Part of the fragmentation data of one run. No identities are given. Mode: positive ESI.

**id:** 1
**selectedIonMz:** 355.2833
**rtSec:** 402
#m/z (Th)	rel. int.
355.2804	999
353.0933	16
349.3094	65
338.2875	19
333.3037	24
332.3031	104
331.3022	410
315.0031	15
314.2910	38
313.2912	111
303.2761	21
301.2511	20
297.2844	15
295.2782	18
251.2710	17
225.1102	15
153.1668	15
149.0984	18
147.0862	23
131.0911	81
117.1020	16
117.0728	18
113.1334	16
97.0951	21
95.0162	61
93.0368	16
79.0188	23
75.0266	17

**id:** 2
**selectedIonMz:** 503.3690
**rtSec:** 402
#m/z (Th)	rel. int.
501.3449	96
436.9836	62
426.7905	65
393.4125	105
365.4093	133
350.0453	68
338.2325	65
273.1231	77
258.9218	56
250.1242	80
248.8775	68
239.9363	62
233.1749	445
233.0804	56
222.0627	71
215.1557	87
213.9374	74
212.2350	87
193.1444	80
177.1102	133
175.1317	609
155.0195	68
146.1158	152
142.9459	62
123.1137	53
117.0906	999
115.0771	93
99.0781	68

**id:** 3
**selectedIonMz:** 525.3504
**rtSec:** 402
#m/z (Th)	rel. int.
525.3504	999
523.5847	53
522.5914	74
522.3407	26
509.4013	60
502.6505	42
449.2693	27
447.2912	26
408.2630	30
399.8563	38
389.2465	46
360.2575	24
319.1685	28
307.1385	35
285.2107	34
274.1968	30
250.9969	25
242.2843	34
214.1090	33
196.1131	24
186.1218	89
177.1091	60
175.1328	41
167.1083	30
117.0925	41
117.0810	28
99.0813	34
90.0584	30

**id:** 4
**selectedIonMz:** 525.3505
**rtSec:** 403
#m/z (Th)	rel. int.
525.3508	999
523.6062	28
523.3389	28
523.2819	21
522.6000	33
522.3569	21
510.4042	30
509.4033	22
502.0464	20
371.0746	24
331.2076	21
315.2898	22
313.2493	17
250.9827	28
244.1716	21
233.1737	33
215.1447	37
192.0973	30
186.1195	80
172.9511	19
117.0901	89
101.0581	26
90.0631	19
81.0288	21

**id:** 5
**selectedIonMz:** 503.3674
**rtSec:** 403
#m/z (Th)	rel. int.
501.3354	296
472.7828	81
441.2616	65
415.2473	73
407.3097	67
402.8559	62
389.3020	59
367.2732	100
366.2567	73
311.2817	59
292.2136	124
253.1077	59
247.0863	81
234.1814	70
233.1758	194
233.1292	70
224.1425	81
204.1483	78
175.1324	617
158.9225	67
155.1810	59
146.1107	113
135.0994	97
118.0951	148
117.0905	999
111.1168	75
108.0867	78
99.0785	81

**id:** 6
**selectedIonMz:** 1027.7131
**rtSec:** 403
#m/z (Th)	rel. int.
1027.7109	999
1025.7596	16
1024.7412	59
1023.7455	30
1009.3113	15
977.1139	15
755.3287	17
748.9888	16
717.4038	12
700.9854	17
697.4205	12
652.3696	13
620.1351	15
534.0559	15
451.0185	15
438.7892	14
407.2896	12
393.1781	16
391.9027	15
370.8380	15
331.2033	12
296.8880	16
233.0466	20
177.1170	12
175.1299	13
135.0914	16
118.0926	18
99.0788	24

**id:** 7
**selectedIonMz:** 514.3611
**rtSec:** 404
#m/z (Th)	rel. int.
512.3964	95
479.7485	191
457.9812	99
431.2694	92
407.3026	177
349.2545	181
338.1162	160
321.0836	170
313.1963	150
301.1161	116
291.2197	269
283.2722	116
251.1869	109
244.1695	184
243.0835	95
233.1714	355
233.0693	92
215.1473	320
186.1210	375
176.1325	174
175.1335	696
157.1036	119
146.1123	447
135.0974	188
117.0906	999
115.0750	198
99.0820	280
81.0303	528

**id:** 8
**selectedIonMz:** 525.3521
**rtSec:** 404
#m/z (Th)	rel. int.
525.3523	999
523.5944	15
523.3922	23
522.8312	19
522.5894	32
514.8661	15
509.4030	18
445.0731	15
429.3118	16
329.0900	15
327.2055	14
273.1687	17
258.8965	15
249.0881	17
244.1671	30
239.1402	20
186.1247	96
175.1312	17
139.0736	32
135.0981	14
133.0874	17
118.0920	31
117.0900	111
116.0729	19
101.0642	23
90.0624	17
89.0609	13
85.1001	18

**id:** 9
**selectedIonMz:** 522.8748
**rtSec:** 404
#m/z (Th)	rel. int.
514.8560	332
514.3553	252
509.4025	180
509.3495	140
502.7723	124
487.3249	208
470.1662	112
447.3122	192
447.2772	128
345.1376	136
319.1952	124
303.2059	132
273.1873	288
244.1620	280
233.1712	188
215.1504	651
214.9411	116
214.0554	192
191.0574	108
186.1257	999
183.2081	120
180.0510	108
175.1342	551
142.9509	176
117.0912	532
99.0792	156
82.0339	128
81.0301	152

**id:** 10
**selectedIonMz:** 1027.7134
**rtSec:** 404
#m/z (Th)	rel. int.
1027.7129	999
1026.0646	8
1026.0061	7
1025.9000	7
1024.7567	46
1023.7839	33
1023.6773	14
1022.6430	8
1019.5818	8
949.4579	7
872.4133	9
864.7024	9
723.9495	11
691.6584	7
557.2355	7
539.1887	11
449.1790	9
435.1935	10
419.0050	8
407.2885	7
239.0514	7
233.1764	8
231.1673	11
221.0804	8
207.1388	8
176.1340	9
175.1371	12
117.0907	10

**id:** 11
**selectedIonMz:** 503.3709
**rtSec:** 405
#m/z (Th)	rel. int.
501.3383	91
465.3454	36
407.3016	50
367.2662	33
350.2639	35
309.2208	33
241.9485	36
233.1746	251
215.1679	38
204.1535	68
176.1317	69
175.1339	558
146.1122	140
135.1002	39
117.0917	999
115.0769	68
108.0879	144
101.0960	87
100.0834	57
99.0785	60
83.0856	46
77.0609	77

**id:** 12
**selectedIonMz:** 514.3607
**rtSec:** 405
#m/z (Th)	rel. int.
512.3105	101
443.1196	84
349.2579	122
313.1964	109
291.2195	264
251.1083	74
244.1702	84
234.1771	150
233.1763	355
215.1457	254
209.1838	81
204.1510	84
193.1402	76
187.1255	94
186.1244	664
177.1314	101
176.1382	89
175.1307	533
157.1160	71
146.1076	117
118.0930	76
117.0908	999
115.0744	99
112.1258	84
101.0935	114
87.0436	124
81.0323	603
77.0612	119

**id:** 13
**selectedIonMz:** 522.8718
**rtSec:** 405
#m/z (Th)	rel. int.
520.4623	173
514.3554	265
512.8716	173
510.4058	238
487.3218	173
448.2201	178
429.2141	162
273.1806	319
273.1640	319
244.1663	383
233.1726	691
215.1436	740
204.1517	400
203.1124	178
193.1390	308
186.1254	664
176.9924	167
175.1338	648
140.0687	194
133.0877	545
125.0960	162
125.0584	162
117.0902	999
99.0776	162
97.0050	167
81.0319	816

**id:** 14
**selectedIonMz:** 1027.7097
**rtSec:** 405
#m/z (Th)	rel. int.
1027.7102	999
1025.7776	12
1024.8273	7
1024.7585	31
1023.7776	26
1023.7278	26
939.8449	7
928.1124	6
910.6202	6
798.5887	7
740.1362	7
705.0380	8
701.3439	6
665.2779	6
635.1125	9
563.3578	7
545.3865	7
476.8468	6
472.8318	6
430.7416	6
410.8312	9
304.0262	7
254.8711	9
200.1389	6
175.1346	6
169.2010	8
157.1180	6
117.0912	7

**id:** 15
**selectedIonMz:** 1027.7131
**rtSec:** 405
#m/z (Th)	rel. int.
1027.7159	999
1025.7889	14
1025.6681	9
1024.7767	52
1024.6611	8
1023.7619	94
1023.5685	11
995.4625	8
979.8965	8
930.6208	7
796.5413	10
726.0182	9
698.5152	8
564.4130	12
502.1660	7
454.0677	7
410.9301	7
351.2809	10
350.2638	7
249.0763	8
233.1810	7
231.1548	7
226.8498	9
199.1219	6
177.1461	8
175.1313	13
137.1377	8
101.0617	8

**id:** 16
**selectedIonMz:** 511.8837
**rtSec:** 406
#m/z (Th)	rel. int.
506.3399	112
479.3454	101
466.3426	67
447.2984	148
438.0997	75
389.2455	93
309.1665	78
297.1454	73
273.1891	65
273.1354	65
244.1533	88
233.1749	223
215.1435	272
215.0706	125
204.1566	91
186.1299	228
184.2171	65
177.1124	88
175.1314	620
133.0842	65
130.0815	75
121.0808	86
119.0978	73
118.0893	145
117.0891	999
82.0358	78
81.0311	112
81.0194	80

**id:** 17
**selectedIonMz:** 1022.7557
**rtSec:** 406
#m/z (Th)	rel. int.
1022.7557	999
1018.6986	78
975.1109	115
925.3738	56
872.9445	59
859.7732	56
813.5457	59
750.7650	81
669.1732	62
497.1468	56
475.2284	62
474.7640	92
416.7325	59
401.2374	62
390.2654	67
270.1633	56
234.1723	59
233.1846	84
225.1141	56
223.0562	62
186.9091	59
176.1272	73
175.1297	109
168.9423	59
156.0425	56
149.0893	90
117.0903	213
101.0951	92

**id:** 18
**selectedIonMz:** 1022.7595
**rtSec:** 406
#m/z (Th)	rel. int.
1022.7518	999
1009.6826	41
1007.0397	39
984.0480	54
983.4867	39
965.1298	39
959.0806	37
847.6396	52
812.8734	58
737.5232	39
715.5181	39
697.5279	41
651.2346	66
535.2169	52
505.3319	37
447.3006	47
422.8313	56
413.1084	60
396.1003	37
375.1531	41
350.2603	37
273.2537	37
261.0347	45
175.1326	133
118.0936	41
117.0902	242
101.0640	84
87.0432	41

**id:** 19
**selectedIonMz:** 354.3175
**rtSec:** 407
#m/z (Th)	rel. int.
354.3184	703
350.3098	78
349.3159	230
332.3081	286
331.3036	999
331.0030	36
314.2953	76
313.2962	234
313.2170	40
296.2285	34
295.2336	32
285.2703	36
222.9142	33
222.0551	91
215.1842	33
147.0820	137
131.0874	230
131.0544	68
117.0733	192
115.0814	39
114.0840	38
107.0527	62
95.0868	39
95.0168	131
93.0365	71
81.0681	32
79.0200	48
75.0266	116

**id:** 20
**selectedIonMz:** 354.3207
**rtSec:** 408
#m/z (Th)	rel. int.
354.3167	772
350.3215	52
349.3126	268
333.2931	44
332.3014	162
331.3022	999
315.3004	34
314.2886	36
313.2896	291
235.1772	45
217.1204	37
197.0235	32
176.1321	34
147.0838	153
145.1056	32
135.0846	74
131.0887	96
131.0693	38
117.0721	85
111.1251	41
107.0536	34
98.0625	39
96.0172	96
95.0161	133
89.0410	34
79.0023	35
77.0040	94
75.0258	57

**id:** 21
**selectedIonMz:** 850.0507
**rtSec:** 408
#m/z (Th)	rel. int.
850.0557	195
808.9988	148
808.0005	999
805.5297	43
675.9781	68
563.9319	31
319.9303	39
245.9347	31

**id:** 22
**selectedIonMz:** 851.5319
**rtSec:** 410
#m/z (Th)	rel. int.
851.5298	359
847.5919	32
810.0057	51
809.0018	109
808.0026	999
807.9138	30
805.5300	36
675.9767	73
563.9670	47
451.9583	44
339.9366	35
245.9402	33

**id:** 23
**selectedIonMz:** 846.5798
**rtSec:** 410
#m/z (Th)	rel. int.
846.5803	203
810.0172	42
809.0013	232
808.0039	999
807.9143	47
806.5585	42
805.5493	95
763.5228	32
753.3094	33
753.2427	33
675.9849	113
563.9551	45
543.9708	38
537.2893	31
517.3122	31
438.8261	36
418.1895	37
362.1006	62
359.0414	33
319.9257	39
283.0014	32
275.0330	39
254.9629	49
245.9402	183
221.9398	32
203.1382	44
97.0662	43
87.0439	156

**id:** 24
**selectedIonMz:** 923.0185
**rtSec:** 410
#m/z (Th)	rel. int.
923.0123	999
790.9906	106
789.9904	521
678.9708	62
677.9756	375
657.9640	44
566.9523	48
565.9648	154
563.9651	38
545.9613	61
543.9619	30
453.9482	86
451.9575	41
433.9421	44
431.9444	40
413.9439	30
341.9338	42
339.9411	31
321.9272	104
319.9336	59
256.9665	31
250.9123	52
248.9185	37
247.9330	202
246.9171	33
245.9377	66
236.9566	28
212.9112	32

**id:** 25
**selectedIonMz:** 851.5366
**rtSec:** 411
#m/z (Th)	rel. int.
851.5345	689
848.5910	61
847.5782	49
810.0121	30
809.0103	117
808.9646	74
808.0033	999
806.5363	32
805.5280	140
765.9636	37
675.9871	104
635.9875	48
543.9555	95
523.9497	42
431.9630	39

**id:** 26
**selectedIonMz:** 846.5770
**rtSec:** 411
#m/z (Th)	rel. int.
808.9948	134
808.0002	999
807.8783	73
806.5270	39
805.5302	109
747.4718	49
695.9893	61
675.9716	90
563.9756	72
543.9688	42
525.3155	40
523.9410	47
462.0120	52
460.9898	43
411.8774	43
350.9841	43
348.9742	47
339.9438	48
319.9357	44
298.9613	39
278.9795	42
248.9168	38
234.9611	42
212.9127	69
205.1064	42
204.1332	48
123.0506	56
87.0452	141

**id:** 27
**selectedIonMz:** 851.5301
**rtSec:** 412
#m/z (Th)	rel. int.
851.5371	842
848.6197	53
848.5796	41
847.5823	104
809.0048	272
808.0000	999
807.9266	84
805.5337	215
747.5020	35
702.2173	51
695.9884	45
675.9824	183
655.9728	75
635.9543	42
563.9669	41
543.9672	48
523.9512	55
451.9523	42
431.9555	109
339.9383	45
317.9417	42
245.9386	114
233.9825	38
203.1292	50
175.9819	61
142.9413	36
102.0752	37
87.0443	49

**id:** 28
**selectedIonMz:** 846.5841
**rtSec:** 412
#m/z (Th)	rel. int.
846.5815	156
809.0067	125
808.0027	999
805.5293	117
676.9876	49
675.9788	146
543.9865	33
543.9510	37
465.0052	31
431.9482	32
381.1566	30
348.9691	33
339.9438	31
337.9476	43
337.1026	32
320.9096	30
309.9708	32
299.0685	33
247.0110	35
245.9390	49
245.0057	31
243.9378	63
215.9702	38
87.0439	280

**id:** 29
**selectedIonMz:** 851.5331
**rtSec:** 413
#m/z (Th)	rel. int.
851.5332	484
848.5847	61
836.7698	59
810.0040	76
809.1847	31
809.0013	120
808.0032	999
806.5190	30
805.5125	76
765.9490	44
675.9914	81
655.9642	62
583.9708	46
564.9688	47
563.9646	55
543.9600	48
523.9545	42
471.9557	35
365.1378	32
348.9838	38
319.9346	40
264.9252	43
263.8991	32
245.9394	44
177.9862	33
175.9857	59
87.0421	39

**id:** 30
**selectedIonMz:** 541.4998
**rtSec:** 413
#m/z (Th)	rel. int.
541.5026	999
518.0688	53
505.4488	106
500.5041	100
461.2736	74
444.8974	71
385.2084	59
366.1304	53
339.8202	100
337.1079	71
333.1192	56
332.3068	68
329.8713	53
320.1623	71
301.1478	59
292.9431	59
289.2094	68
242.9986	53
197.1386	53
195.1465	77
192.9734	74
191.0766	59
175.1325	68
138.1271	74
133.1061	71
117.0927	100
97.1054	82
87.0997	59

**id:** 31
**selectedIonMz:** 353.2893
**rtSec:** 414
#m/z (Th)	rel. int.
349.3156	188
337.2803	92
335.3006	154
332.3053	142
331.3024	999
324.3354	111
315.2898	75
313.2879	200
267.2494	82
231.1372	68
230.1366	157
223.2470	89
222.1063	87
222.0522	99
195.1272	72
171.1099	65
167.1139	82
150.1031	68
149.0984	80
145.1025	75
131.0900	251
109.0984	65
107.0521	109
99.0629	121
95.0169	220
79.0215	128
77.0059	253
75.0262	236

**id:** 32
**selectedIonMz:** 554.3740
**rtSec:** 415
#m/z (Th)	rel. int.
554.3740	999
551.9321	50
551.3707	58
543.8962	63
543.5519	33
543.3958	46
522.3392	30
473.3427	38
437.2978	28
404.1464	37
398.8393	28
370.0380	33
337.1092	95
331.2219	34
311.2893	28
302.7072	41
289.1854	34
233.1469	42
215.1428	44
198.1229	28
175.1482	48
175.1328	70
164.9292	38
142.9473	28
135.1140	28
118.1001	42
117.0974	32
101.0577	32

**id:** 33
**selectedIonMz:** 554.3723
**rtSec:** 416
#m/z (Th)	rel. int.
554.3745	999
552.3857	32
551.8942	32
551.7905	19
551.6351	24
543.3811	48
522.3425	30
484.1966	21
451.9970	24
390.2126	23
389.2608	22
371.2349	39
338.2463	20
337.1019	19
289.1815	19
282.1984	19
279.9605	18
273.1687	18
215.1406	33
199.1220	21
187.1247	19
186.1226	44
181.1257	18
157.1008	22
142.9518	19
118.0974	32
117.0921	115
81.0329	89

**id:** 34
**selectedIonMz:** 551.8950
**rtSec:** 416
#m/z (Th)	rel. int.
543.8736	119
527.9977	110
526.9901	110
503.3064	119
456.3153	110
451.0425	110
439.1400	110
389.2538	194
373.1959	123
349.2527	123
331.2046	136
313.1992	158
302.7144	132
302.2022	114
291.2126	110
273.1804	128
244.1667	317
234.1860	119
233.1724	150
215.1443	220
186.1253	999
176.1366	132
175.1317	260
133.9692	123
119.0998	150
117.0874	528
101.0962	114

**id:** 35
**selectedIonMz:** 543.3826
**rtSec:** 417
#m/z (Th)	rel. int.
541.3842	60
499.5030	48
487.3295	63
447.3025	116
407.3107	63
407.2630	54
371.2378	81
331.2044	63
292.2146	60
291.2110	96
273.1765	62
255.1559	71
240.9181	53
233.1719	176
215.1447	454
204.0118	47
186.1250	243
176.1314	134
175.1321	675
157.1051	98
146.1110	90
137.1068	47
118.0924	72
117.0898	999
117.0618	48
108.0864	47
101.0943	161
81.0312	325

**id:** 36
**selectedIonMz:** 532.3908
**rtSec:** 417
#m/z (Th)	rel. int.
524.3557	46
483.8678	34
350.2673	33
349.2658	36
323.2644	36
291.2208	77
257.0719	37
251.1855	32
233.1745	164
217.0782	31
204.1548	267
176.1367	84
175.1324	879
175.0946	33
173.0979	36
164.0159	33
159.1346	40
146.1143	67
137.1045	57
118.0960	45
117.0906	999
115.0756	116
101.0964	36
87.0450	41

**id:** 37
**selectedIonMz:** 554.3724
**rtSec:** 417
#m/z (Th)	rel. int.
554.3729	999
552.8674	12
552.6342	15
552.4254	15
552.3690	24
551.8164	12
551.6212	17
551.3538	12
543.8825	22
543.3829	18
531.9962	12
493.9982	12
429.2810	14
337.1078	28
328.1894	11
302.2079	12
244.1633	38
242.2821	13
233.1796	18
215.1464	27
186.1223	46
175.1315	30
135.1009	12
117.0894	62
99.0820	11
81.0315	31

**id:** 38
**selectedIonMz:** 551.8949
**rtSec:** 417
#m/z (Th)	rel. int.
549.3823	105
544.3829	149
543.3945	219
487.3436	105
471.3269	95
447.2855	108
337.0831	120
331.2121	140
313.1931	254
302.7048	101
292.2197	130
291.2276	101
273.2049	136
273.1833	155
256.1594	101
255.1551	120
245.1632	143
244.1651	453
235.1787	127
233.1735	320
215.1479	450
206.1380	95
186.1225	390
175.1326	377
117.0901	999
101.0950	124
99.0815	228
81.0329	152

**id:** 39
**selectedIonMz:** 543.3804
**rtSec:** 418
#m/z (Th)	rel. int.
505.3312	86
447.2988	107
407.2947	54
389.2544	96
371.2458	71
331.2095	86
291.2204	146
273.1695	68
255.1546	69
244.1695	81
234.1792	77
233.1763	193
215.1460	122
215.1232	50
204.1542	92
193.0898	56
186.1252	585
175.1318	530
157.1199	60
157.1070	50
118.0926	137
117.0902	999
117.0628	53
115.0766	63
101.0944	205
99.0814	169
88.9208	69
81.0309	404

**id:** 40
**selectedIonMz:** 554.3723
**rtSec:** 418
#m/z (Th)	rel. int.
554.3734	999
552.3970	26
551.5711	11
551.3674	22
543.8766	14
543.3855	18
505.3409	15
495.5546	9
447.2965	15
390.2755	12
389.2570	13
337.1058	12
331.7292	8
244.1613	20
242.2850	24
233.1729	25
215.1448	32
186.1250	32
175.1331	47
118.0948	19
117.0902	99
99.0808	24
81.0304	46

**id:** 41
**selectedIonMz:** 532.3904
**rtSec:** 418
#m/z (Th)	rel. int.
529.3344	31
292.2137	31
291.2131	148
234.1789	97
233.1756	213
204.1530	73
176.1347	97
175.1331	694
146.1117	135
135.0992	44
118.0931	117
117.0905	999
115.0739	47
99.0797	82
77.0597	38

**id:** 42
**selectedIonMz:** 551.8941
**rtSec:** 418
#m/z (Th)	rel. int.
551.8960	244
546.3584	128
543.8887	146
543.3836	343
526.9938	117
506.3446	104
487.3387	144
429.2802	117
302.1939	106
291.2138	104
273.1881	298
245.1745	98
244.1689	234
233.1738	502
215.1483	367
186.1227	537
175.1312	534
157.0992	133
135.1024	141
117.0903	999
116.8914	106
99.0790	130
81.0305	239

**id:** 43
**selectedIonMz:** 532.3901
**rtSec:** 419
#m/z (Th)	rel. int.
493.2462	44
407.2971	54
349.2549	51
292.2165	81
291.2163	147
233.1740	567
233.1438	40
224.1698	41
204.1546	142
204.1343	65
177.1489	46
176.1362	109
175.1334	850
158.1219	39
157.1279	41
146.1109	159
137.1099	44
135.0997	100
124.9242	46
118.0944	162
117.1383	41
117.0913	999
115.0724	118
115.0563	43
108.0891	50
101.0968	48
99.0799	126
77.0606	40

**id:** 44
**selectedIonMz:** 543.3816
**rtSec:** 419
#m/z (Th)	rel. int.
505.3380	71
465.3409	52
407.3069	60
389.2549	72
387.2385	52
371.2405	51
351.8045	37
331.2121	49
329.1961	43
292.2187	69
291.2136	180
273.1852	48
244.1699	71
234.1759	118
233.1788	285
215.1447	59
186.1207	246
177.1180	38
175.1329	527
142.9491	55
135.1012	76
118.0937	85
117.0909	999
115.0732	93
112.0666	41
101.0948	43
99.0813	79
81.0328	144

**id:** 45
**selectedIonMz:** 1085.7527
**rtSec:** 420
#m/z (Th)	rel. int.
1085.7542	999
1083.8036	22
1082.7941	35
1081.8011	91
1081.3207	10
1064.7563	10
942.3035	13
927.8576	10
888.3936	9
879.0819	12
641.0371	9
538.7032	9
445.8545	9
416.8785	14
291.2105	12
285.1925	10
271.1412	11
234.1779	10
207.1022	9
176.8922	10
175.1329	13
170.0375	10
142.9527	12
125.0593	9
118.0874	8
117.0909	22
117.0712	13
115.0792	11

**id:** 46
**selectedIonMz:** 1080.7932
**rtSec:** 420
#m/z (Th)	rel. int.
1080.8074	999
1078.9833	80
1063.4608	71
1036.0959	134
1017.0704	94
984.9441	80
913.0974	152
890.9995	71
771.1970	85
710.4442	71
696.4744	143
689.3359	116
676.1323	116
568.2874	85
514.3307	94
469.1041	103
386.8261	125
306.2093	80
258.1893	85
233.2640	71
233.1802	379
189.1225	98
184.0745	94
175.1369	330
120.0901	120
99.0812	98

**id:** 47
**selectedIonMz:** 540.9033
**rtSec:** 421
#m/z (Th)	rel. int.
507.5056	77
482.3608	86
482.1531	69
447.2921	130
415.9101	69
407.3007	69
389.2475	135
360.2530	71
319.1340	69
291.2166	196
282.2735	82
273.1682	82
251.1861	75
244.1658	135
233.1752	275
215.1349	143
215.0347	98
214.1417	75
204.1540	200
186.1250	406
175.1346	342
145.0871	73
118.0992	218
117.0897	999
115.0742	92
87.0455	73
81.0648	88
81.0323	155

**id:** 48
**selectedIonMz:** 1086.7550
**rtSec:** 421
#m/z (Th)	rel. int.
1086.7584	999
1084.7344	26
1083.7246	43
1082.8141	79
1047.0240	20
1042.9419	20
981.3396	20
973.7494	26
967.7814	27
859.9643	20
658.1590	35
637.4409	20
631.8826	25
618.7147	32
603.4229	33
527.4277	25
515.1446	19
497.2433	19
467.8022	43
442.0108	20
374.8537	25
297.1656	21
277.8796	25
242.1497	44
235.1786	21
188.0889	30
165.0118	29
135.1014	25

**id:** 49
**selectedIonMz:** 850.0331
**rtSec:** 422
#m/z (Th)	rel. int.
808.9883	174
808.0012	999
807.9197	51
807.8444	34
807.8104	36
693.9912	41
675.9905	105
563.9727	67
543.9651	45
359.9472	58
320.9172	32
245.9409	38
236.9578	30
230.9247	32
212.9156	32
175.9918	56

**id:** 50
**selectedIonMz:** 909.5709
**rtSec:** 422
#m/z (Th)	rel. int.
909.5767	999
907.6776	42
906.6080	79
905.6360	118
864.5675	68
863.5577	53
856.7013	42
849.1166	37
793.5340	46
697.4778	37
686.0135	50
620.0903	63
570.1530	39
540.3636	53
500.3281	35
485.3119	52
455.2527	37
416.2350	55
408.9796	35
402.2092	42
395.0098	37
372.2646	37
368.8377	35
357.1714	37
264.0999	50
183.0607	50
173.1193	50
87.0433	52

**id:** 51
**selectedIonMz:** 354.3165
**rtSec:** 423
#m/z (Th)	rel. int.
354.3176	607
349.3145	220
339.3437	32
338.3383	31
332.3020	217
331.3032	999
314.2943	89
313.2898	205
256.2849	42
241.2290	53
166.8421	34
165.1042	43
156.1449	43
153.0957	43
149.1000	58
147.0834	159
145.1013	37
137.1300	47
131.0891	93
117.0710	98
113.0237	39
97.0997	67
97.0136	31
95.0155	158
93.0362	74
79.0216	50
77.0055	69
75.0283	33

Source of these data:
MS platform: maXis
This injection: run type: blank
Data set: Danone fermentation study
MassIVE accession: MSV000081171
